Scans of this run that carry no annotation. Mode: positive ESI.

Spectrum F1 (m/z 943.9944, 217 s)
strong (>30%): 943.9892
medium (5-30%): 187.0744 237.0737 263.1260 289.0677 308.1189 344.9924 362.1365 404.8843 428.0506 495.1971 498.4969 579.4667 600.3356 635.6451 740.1503 886.0397 940.2710

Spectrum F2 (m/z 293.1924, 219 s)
strong (>30%): 185.1298 202.1067 206.0600 212.0971 217.1558 230.1109 246.1016 248.0880 248.1160 249.0782 257.1125 274.2197 275.1291 276.1348 277.1361 291.2189
medium (5-30%): 199.0339 263.1284

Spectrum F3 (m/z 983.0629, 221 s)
strong (>30%): 922.0063
medium (5-30%): 175.0361 358.1936 377.1564 383.1289 429.1059 497.1586 536.5031 544.5816 558.9357 645.0558 684.4496 701.6081 715.5889 719.2904 738.1080 765.0187 923.0165

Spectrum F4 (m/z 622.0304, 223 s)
strong (>30%): 622.0289
medium (5-30%): 204.0474 204.1295 250.1440 289.9455 333.9265 344.0275 355.1281 376.1547 401.2324 408.2931 416.9688 451.1598 459.0649 463.9947 540.0082 547.1498 552.7560

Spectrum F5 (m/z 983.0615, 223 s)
strong (>30%): 922.0142
medium (5-30%): 239.1068 407.1379 411.0705 432.9126 487.1659 529.2682 559.6573 577.0899 602.5857 637.9246 786.1234 818.2065 839.3065 876.2444 922.9998 924.0388 932.3605

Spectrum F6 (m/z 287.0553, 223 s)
strong (>30%): 287.0545
medium (5-30%): 169.0411 176.0818 178.0977 193.1284 204.1528 217.1578 221.0703 222.1356 222.9460 231.0633 237.0078 243.9840 245.0302 258.1524 260.9529 283.1222 285.2924

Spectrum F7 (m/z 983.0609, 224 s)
strong (>30%): 922.0073 923.0207
medium (5-30%): 368.1332 407.1508 433.0698 455.0954 479.0617 510.0588 536.6940 593.9473 614.4750 688.1497 716.3751 748.0623 792.0806 821.0962 922.3260 922.7623

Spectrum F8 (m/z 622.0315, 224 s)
strong (>30%): 622.0372
medium (5-30%): 233.1160 249.1132 251.1110 271.1234 289.0869 343.1212 368.1912 433.1561 441.1023 455.0237 455.9904 464.9149 475.9968 540.0249 541.0151 558.0261 620.1615

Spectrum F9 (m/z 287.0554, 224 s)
strong (>30%): 287.0569
medium (5-30%): 188.0695 201.0395 213.0521 213.0979 215.1255 233.0701 241.1917 251.1051 258.0645 259.0602 283.0822 285.3034
weak (<5%): 243.0579

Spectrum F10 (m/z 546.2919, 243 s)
strong (>30%): 302.1968
medium (5-30%): 249.1424 253.1228 263.0305 273.0958 279.0809 284.1918 293.1487 303.2052 317.0031 323.1827 330.0562 415.0159 439.2141 458.2973 469.2047 528.3104 546.2881

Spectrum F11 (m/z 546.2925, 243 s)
strong (>30%): 302.1981
medium (5-30%): 284.1868 303.1993 546.2999
weak (<5%): 174.0765 192.0877 195.1516 202.1133 244.0873 285.0604 295.1152 304.2003 343.1874 353.1892 416.1153 421.2773 473.2414 543.2265

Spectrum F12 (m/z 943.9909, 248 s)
strong (>30%): 943.9863
medium (5-30%): 307.1401 467.2348 513.3243 542.8948 550.4506 576.3064 577.0064 580.0006 619.0375 619.4734 654.1969 659.3180 663.6006 702.2033 712.0810 755.4859 822.1621

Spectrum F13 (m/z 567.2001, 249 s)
strong (>30%): 211.0718 229.1242 243.0428
medium (5-30%): 179.0974 194.0682 209.1188 212.0780 217.0835 229.1924 244.0421 309.2191 328.9778 339.1728 341.1037 374.1295 391.1717 405.1614 470.0919

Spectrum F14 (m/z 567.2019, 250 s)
strong (>30%): 183.1168 211.0691 229.1198 243.0423
medium (5-30%): 189.0907 230.1226 269.0794 287.1277 313.0968 321.0599 367.1714 382.1425 388.8796 392.0085 408.9376 442.2396 552.2188 564.2084

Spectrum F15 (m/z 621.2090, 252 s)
strong (>30%): 233.0504 265.0765 283.0334 315.0577 449.1526 540.0068
medium (5-30%): 175.1440 222.0089 264.0856 271.0658 301.1077 318.0757 321.2073 328.0617 493.2625 507.2568 536.1713 558.0190

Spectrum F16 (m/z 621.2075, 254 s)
strong (>30%): 233.0538 265.0773 315.0615 326.0271 331.1444 333.1775 371.1549 428.2337 435.2052 455.1000 455.9956 467.4642 469.1171 498.1371 526.1527 539.9985 547.2537 558.0198

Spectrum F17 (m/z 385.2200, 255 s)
strong (>30%): 385.2169
medium (5-30%): 184.1183 198.9651 201.1564 209.0732 236.9904 237.1841 239.0475 262.1419 267.1167 281.0781 283.0887 287.2024 307.1330 319.1889 323.1180 358.0171 359.2380

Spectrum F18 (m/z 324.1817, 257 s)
strong (>30%): 183.1173
medium (5-30%): 166.0847 168.1334 171.0878 187.1172 194.0449 199.1517 201.1261 203.0774 212.1057 224.0339 229.1250 234.0340 238.1009 247.1332 286.2672 299.0726 322.1740

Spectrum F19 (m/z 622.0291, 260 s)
strong (>30%): 622.0278
medium (5-30%): 197.1376 199.1117 249.0858 273.0031 287.1266 289.1672 299.1406 302.1084 326.1267 348.0222 351.9634 377.6566 448.1632 477.9822 479.5776 540.0157 593.2029

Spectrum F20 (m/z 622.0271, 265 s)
strong (>30%): 622.0314
medium (5-30%): 194.8538 201.0965 235.1501 277.1158 295.1119 312.1699 329.1115 333.0987 385.2129 393.9651 427.2720 463.1163 475.0784 540.0109 547.6440 607.0422 619.2896

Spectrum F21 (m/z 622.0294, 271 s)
strong (>30%): 622.0325
medium (5-30%): 231.1326 231.1515 251.0598 265.0743 371.1919 388.9316 393.9666 440.9844 442.9708 468.7935 477.9864 478.0175 482.1280 540.0079 547.2757 580.2821 580.9012

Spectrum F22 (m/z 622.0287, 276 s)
strong (>30%): 622.0316
medium (5-30%): 211.1461 246.1015 261.1207 280.2016 319.1264 329.9733 372.1900 390.1090 401.1188 406.8534 456.0198 493.2047 513.2391 513.3115 522.9764 541.0322 620.3254

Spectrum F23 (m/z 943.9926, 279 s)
strong (>30%): 943.9901
medium (5-30%): 185.1033 299.1242 378.1548 379.1190 425.1911 470.0640 527.2460 530.1284 585.2646 643.9912 757.0825 769.9406 806.3522 827.2194 848.2102 919.9744 942.3004

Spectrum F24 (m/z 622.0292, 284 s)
strong (>30%): 622.0320
medium (5-30%): 202.1138 208.1817 214.0849 279.0575 292.1422 334.0520 337.0354 384.1585 389.8772 391.1687 413.9681 475.1744 477.3341 507.4883 519.2246 540.0095 620.3956

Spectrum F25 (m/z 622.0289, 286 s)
strong (>30%): 622.0353
medium (5-30%): 229.0848 298.8918 313.1110 328.0628 352.9297 371.9875 379.0883 416.9503 424.1245 448.9350 496.1516 533.9147 541.0185 580.7184 618.3753 619.3557 620.3253

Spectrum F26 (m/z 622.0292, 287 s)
strong (>30%): 622.0304
medium (5-30%): 218.0798 232.1424 236.0576 249.1593 263.0981 350.2560 358.2544 390.1184 410.1037 413.2159 441.2643 463.4629 501.1418 515.0973 540.0196 558.2988 576.2318

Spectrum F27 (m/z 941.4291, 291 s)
strong (>30%): 329.1364 347.1454
medium (5-30%): 269.1151 330.1414 348.1484
weak (<5%): 225.1249 270.1196 331.1403

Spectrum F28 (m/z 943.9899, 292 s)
strong (>30%): 329.1369 347.1463
medium (5-30%): 269.1174 270.1191 330.1398 348.1534 944.0016
weak (<5%): 261.1833 315.0025 331.1530 339.2180 401.0954 507.5189 574.2438 630.1050 643.2285 675.9495 676.9996

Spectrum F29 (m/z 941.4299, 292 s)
strong (>30%): 329.1369 347.1485
medium (5-30%): 269.1128 330.1376 348.1576 634.0725
weak (<5%): 226.1288 229.1235 285.0923 323.0387 331.1403 375.1605 510.9710 606.5582 625.0692 660.5922 665.2778 674.3038

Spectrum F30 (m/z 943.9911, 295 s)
strong (>30%): 329.1351 347.1469
medium (5-30%): 269.1188 330.1385 331.1458
weak (<5%): 270.1128 348.1516 349.1528 943.9998

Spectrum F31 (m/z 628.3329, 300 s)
strong (>30%): 302.1982
medium (5-30%): 174.0775 183.1195 189.0915 191.1424 216.1104 262.1123 268.9448 284.1907 303.2061 323.2514 397.2089 454.2002 461.1522 501.0430 507.2469 521.1616 628.3409

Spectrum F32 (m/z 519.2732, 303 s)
strong (>30%): 195.1373 255.1647 271.1312
medium (5-30%): 207.1407 214.1333 227.9954 253.2166 289.1399 317.1013 342.9449 381.0806 395.9781 401.1590 453.1886 458.2934 460.9229 461.1500 471.3100

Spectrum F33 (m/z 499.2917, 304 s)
strong (>30%): 499.2881
medium (5-30%): 210.9520 217.0921 217.1246 243.1396 243.1746 263.1356 270.1071 285.1491 331.1928 335.1816 345.1532 351.8674 369.2364 374.8789 405.8300 419.2859 497.3289

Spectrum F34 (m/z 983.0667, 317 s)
strong (>30%): 922.0050 923.0133
medium (5-30%): 335.0961 356.1126 363.2297 388.4487 395.1898 547.3583 614.3174 625.2618 644.1703 648.2060 698.2253 736.2032 744.1506 774.9740 797.4052 803.3293

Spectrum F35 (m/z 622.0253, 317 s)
strong (>30%): 622.0270
medium (5-30%): 223.1315 279.1510 304.9409 309.0714 336.0550 364.1808 365.9414 469.3254 478.5788 485.2047 498.2552 514.1956 527.2366 539.9867 543.2857 566.3129 615.1550

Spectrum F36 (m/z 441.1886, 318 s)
strong (>30%): 232.0717 233.0745 441.1916
medium (5-30%): 185.1046 209.1232 217.0459 217.0871 218.2084 234.0732 237.1196 250.8953 273.1149 315.9712 321.1846 323.2307 329.9868 343.7906 374.1080

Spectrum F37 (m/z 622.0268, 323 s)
strong (>30%): 622.0290
medium (5-30%): 203.0522 209.1119 219.1012 225.9301 287.2333 295.0238 328.1308 352.0305 401.2033 407.9586 447.1967 475.2112 483.2706 558.0044 561.3122 563.2654 619.3762

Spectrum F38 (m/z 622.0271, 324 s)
strong (>30%): 540.0042 622.0314
medium (5-30%): 191.1115 209.1384 260.1541 267.0257 329.2085 332.2585 336.2335 419.2504 423.7831 431.2037 472.0447 517.9317 562.2520 587.0465 589.3340 603.3320

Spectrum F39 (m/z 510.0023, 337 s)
strong (>30%): 183.1211 200.1517 251.1220 277.1770 283.1716 304.1223 309.1163 319.9820 320.7462 339.2151 361.1882 404.4972 405.2911 460.4995 465.3355 480.4905 491.2839 507.3294

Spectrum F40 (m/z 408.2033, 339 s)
strong (>30%): 209.1163
medium (5-30%): 178.0999 181.0864 194.0930 210.1215
weak (<5%): 168.0806 177.0947 179.0975 183.0715 190.0483 195.0957 203.1358 279.0045 295.0639 298.8791 299.0930 313.1002 352.0393

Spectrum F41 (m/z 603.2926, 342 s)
strong (>30%): 313.1411
medium (5-30%): 185.1277 189.0945 189.1683 194.0758 195.1274 219.1073 237.0989 246.1741 253.1223 321.0945 329.1256 337.1049 351.1373 386.1709 391.2039 480.1783 482.2221

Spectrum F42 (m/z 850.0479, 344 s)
strong (>30%): 807.9988
medium (5-30%): 191.1040 249.1505 312.2621 331.1279 339.8946 346.0845 358.7064 387.2026 393.1364 409.1760 410.1770 411.1896 445.2123 462.5327 623.1616 789.2856 809.0248

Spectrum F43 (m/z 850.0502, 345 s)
strong (>30%): 807.9993
medium (5-30%): 209.1301 220.9431 251.0777 333.2321 349.2056 375.2039 409.1734 466.2004 501.1137 535.2439 539.1226 569.9686 615.1204 631.1002 769.9782 808.9944 812.8630

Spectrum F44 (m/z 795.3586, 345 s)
strong (>30%): 409.1702
medium (5-30%): 182.0996 222.0945 313.1438 354.9952 376.1359 388.1969 410.1746 413.1893 418.0899 488.2169 491.9539 505.0758 509.3176 527.1169 542.2382 731.2886 793.4802

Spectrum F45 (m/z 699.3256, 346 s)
strong (>30%): 409.1719
medium (5-30%): 178.1168 313.1357 316.2799 351.1022 364.1832 368.9071 370.9076 410.1779 410.3096 419.0892 511.1847 529.2452 531.0551 600.9980 624.2263 663.1480 699.3228

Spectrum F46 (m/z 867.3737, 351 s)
strong (>30%): 453.1664
medium (5-30%): 217.0836 226.0849 431.0613 437.1940 454.1721 455.1657 472.4224 494.1526 571.0162 607.2504 684.3297 747.3336 759.3843 807.4251 833.3540
weak (<5%): 209.1186 269.1097

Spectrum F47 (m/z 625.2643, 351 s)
strong (>30%): 625.2670
medium (5-30%): 171.1176 237.1962 241.1758 271.0932 283.1776 300.0796 352.8938 437.1959 442.2233 489.1772 502.2519 562.2689 563.2628 567.2558 622.0278 622.2904 623.2820

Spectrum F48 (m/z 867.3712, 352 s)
strong (>30%): 437.1902 453.1621 867.3599
medium (5-30%): 195.1117 348.1857 352.0834 377.1639 396.1400 452.3025 455.1660 491.2515 573.2312 604.2364 643.2832 723.1283 742.4490 770.8183 865.3611

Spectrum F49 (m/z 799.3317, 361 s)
strong (>30%): 739.3094 799.3345
medium (5-30%): 183.1128 191.1041 217.1205 240.1739 285.1559 303.0880 317.1935 365.1341 365.1892 458.2347 502.2621 557.2931 559.2559 619.2857 656.3502 740.3047

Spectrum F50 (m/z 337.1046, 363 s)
strong (>30%): 337.1014
medium (5-30%): 208.9013 209.1554 217.1178 221.1530 227.1785 234.9460 239.0934 247.1174 252.1123 257.0272 258.1109 302.2106 317.1324 335.0009
weak (<5%): 256.2574 260.0804

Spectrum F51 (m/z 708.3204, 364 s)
strong (>30%): 648.2988 708.3185
medium (5-30%): 266.1860 267.1652 326.2105 337.1120 338.1079 348.2099 381.1299 391.0332 410.0575 469.2374 528.2524 529.2659 537.4861 588.2701 589.2709 649.3034

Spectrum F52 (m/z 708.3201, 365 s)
strong (>30%): 648.3016 708.3201
medium (5-30%): 199.1151 204.0800 267.1902 326.2151 338.2351 348.1901 364.8477 381.1275 399.2451 408.2124 471.1868 484.0818 494.1597 588.2774 649.3051 651.2612

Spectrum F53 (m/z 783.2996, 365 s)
strong (>30%): 193.0853 216.0770 337.1050 471.1983
medium (5-30%): 185.0488 263.0854 281.1371 299.1918 318.9480 409.1537 419.2262 472.2011 473.2023 474.2120 483.3810 664.5800 726.0845 779.3759

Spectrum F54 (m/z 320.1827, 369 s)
strong (>30%): 258.0662 274.0588 278.0976
medium (5-30%): 218.0926 232.9405 235.0780 240.9805 246.0653 259.0680 267.1565 271.0775 273.0536 275.0706 285.1107 288.0851 289.0566 293.1211 308.0991

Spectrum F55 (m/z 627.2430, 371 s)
strong (>30%): 567.2573 568.2625 581.2433 583.2501 625.2660
medium (5-30%): 307.9515 313.1782 401.1368 434.1459 451.2576 511.2269 534.2380 549.6324 553.2085 558.3456 565.2453 575.2673 584.2614

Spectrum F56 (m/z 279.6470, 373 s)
strong (>30%): 172.1249 181.0356 184.0718 192.9565 204.1141 220.0556 224.8934 240.0999 240.2670 241.0958 244.0220 258.0524 260.2366 271.1461 277.2291

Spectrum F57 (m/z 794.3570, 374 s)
strong (>30%): 734.3331 794.3590
medium (5-30%): 168.0849 174.1263 189.1283 195.1129 243.1361 263.1716 519.1145 554.2756 600.2266 674.3179 735.3347 736.3345
weak (<5%): 305.2573 459.2971 652.2446 662.0377

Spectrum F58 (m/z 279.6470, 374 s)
strong (>30%): 181.0274 181.0925 184.0770 192.9619 202.0488 203.1047 210.0902 211.0613 221.1563 233.0761 235.0318 240.0971 241.1061 249.0866 251.0805
medium (5-30%): 221.0963 255.0200 278.1174

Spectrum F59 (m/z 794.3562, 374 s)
strong (>30%): 734.3386 794.3550
medium (5-30%): 174.1002 223.1395 239.0514 240.1700 292.2028 310.2208 352.2306 433.1087 434.1031 614.3176 621.2251 674.3251 675.3125 735.3394 736.3311 779.1217

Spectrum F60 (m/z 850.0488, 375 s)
strong (>30%): 808.0015 809.0053
medium (5-30%): 184.0714 229.1215 311.1327 337.2712 419.0758 473.1862 509.7064 627.2093 631.7985 643.1776 675.9730 734.1452 788.3881 810.0129 819.2947 847.1927

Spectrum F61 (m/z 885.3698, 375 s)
strong (>30%): 825.3608 885.3753
medium (5-30%): 223.0360 255.1358 315.1516 383.1835 383.2185 395.1982 404.2078 455.1975 483.2455 605.7386 682.9561 695.0170 747.5930 778.0492 827.3749 833.7544

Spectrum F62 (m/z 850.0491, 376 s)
strong (>30%): 808.0004
medium (5-30%): 197.0964 209.1169 237.1223 266.0836 266.1554 382.0811 485.1245 521.2166 544.4388 587.5923 599.1340 607.6619 698.2011 721.2578 731.0160 808.9918 847.4689

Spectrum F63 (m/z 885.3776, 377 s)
strong (>30%): 323.1941 825.3420 885.3675
medium (5-30%): 217.1346 267.1544 326.9550 386.0388 395.2732 411.3701 575.6592 601.2968 626.7803 684.3685 757.2693 766.3332 825.3901 826.3414 826.4019

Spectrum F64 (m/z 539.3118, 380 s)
strong (>30%): 483.2480
medium (5-30%): 337.2768 502.3240 509.7728
weak (<5%): 206.0508 240.0949 264.0293 271.1806 291.2250 309.0011 338.2696 349.2569 375.2241 381.1456 395.1020 473.2007 484.2494 499.2188

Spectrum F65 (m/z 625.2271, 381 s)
strong (>30%): 565.2073 566.2111 625.2252
medium (5-30%): 493.1928 567.2170 583.2356 622.0238
weak (<5%): 178.0592 187.1179 209.1180 327.1656 329.9731 451.3257 465.2138 483.2584 520.2270 542.2175 547.2352

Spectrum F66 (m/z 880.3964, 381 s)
strong (>30%): 880.3933
medium (5-30%): 179.1080 255.1488 263.1044 318.2272 378.2354 443.1800 473.2083 483.2424 493.3170 712.3370 760.3372 761.3481 819.0681 820.3720 821.3705 822.3984 878.4955

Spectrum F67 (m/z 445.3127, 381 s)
strong (>30%): 445.3121
weak (<5%): 197.0927 207.1480 265.0652 267.1683 285.2704 303.0984 337.1778 338.8009 342.2235 343.2278 357.2515 373.2534 388.3405 405.2383 409.3058 443.1748

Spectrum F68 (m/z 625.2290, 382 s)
strong (>30%): 565.2057 566.2141 625.2302
medium (5-30%): 194.1251 493.1921 506.1886 520.2117 521.2131 530.2316 538.2155 542.1964 552.2068 567.2167 622.0312 623.0214 623.2175
weak (<5%): 365.0824 535.1987

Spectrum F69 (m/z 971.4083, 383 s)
strong (>30%): 911.3802 971.4053
medium (5-30%): 323.1593 382.2232 464.0869 482.2228 497.2649 511.3444 537.3118 543.2142 610.2213 616.1584 641.4062 642.3912 762.1502 826.2825 912.3758 943.3279

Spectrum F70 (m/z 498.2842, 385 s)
strong (>30%): 184.0759 313.2743
medium (5-30%): 193.1221 196.0674 215.1840 247.0841 249.0666 289.1889 303.1939 312.2175 314.2751 341.0248 345.2388 355.2393 367.3282 409.2724 466.6537 487.2639

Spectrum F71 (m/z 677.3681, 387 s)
strong (>30%): 677.3696
medium (5-30%): 211.1553 228.0502 231.0977 264.1162 276.0272 279.0603 292.1239 326.2693 333.2135 486.8214 493.0799 507.0509 515.3273 569.2391 587.2602 598.2330 635.4277

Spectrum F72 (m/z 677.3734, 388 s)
strong (>30%): 677.3702
medium (5-30%): 191.0895 197.0577 205.1050 233.0738 254.1626 266.1084 275.1650 291.2091 337.1023 371.1821 400.6888 436.7521 455.1959 515.3168 567.2785 661.4789 675.3350

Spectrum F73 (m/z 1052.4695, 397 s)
strong (>30%): 1052.4757
medium (5-30%): 189.1622 273.0144 402.1584 449.1497 465.0523 539.3384 551.3203 575.1039 612.2993 632.7265 724.8696 797.6320 815.9190 820.8690 992.3986 992.4489 993.4483

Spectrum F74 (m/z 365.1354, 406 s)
strong (>30%): 365.1356
medium (5-30%): 229.0644 284.2827 305.0362 319.2048 329.2087
weak (<5%): 327.9371

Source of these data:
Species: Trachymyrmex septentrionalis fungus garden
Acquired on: maXis
Sample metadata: extract: dichloromethane/methanol; method: C18 reversed phase, ESI, maXis Q-TOF; material: fungus garden
Data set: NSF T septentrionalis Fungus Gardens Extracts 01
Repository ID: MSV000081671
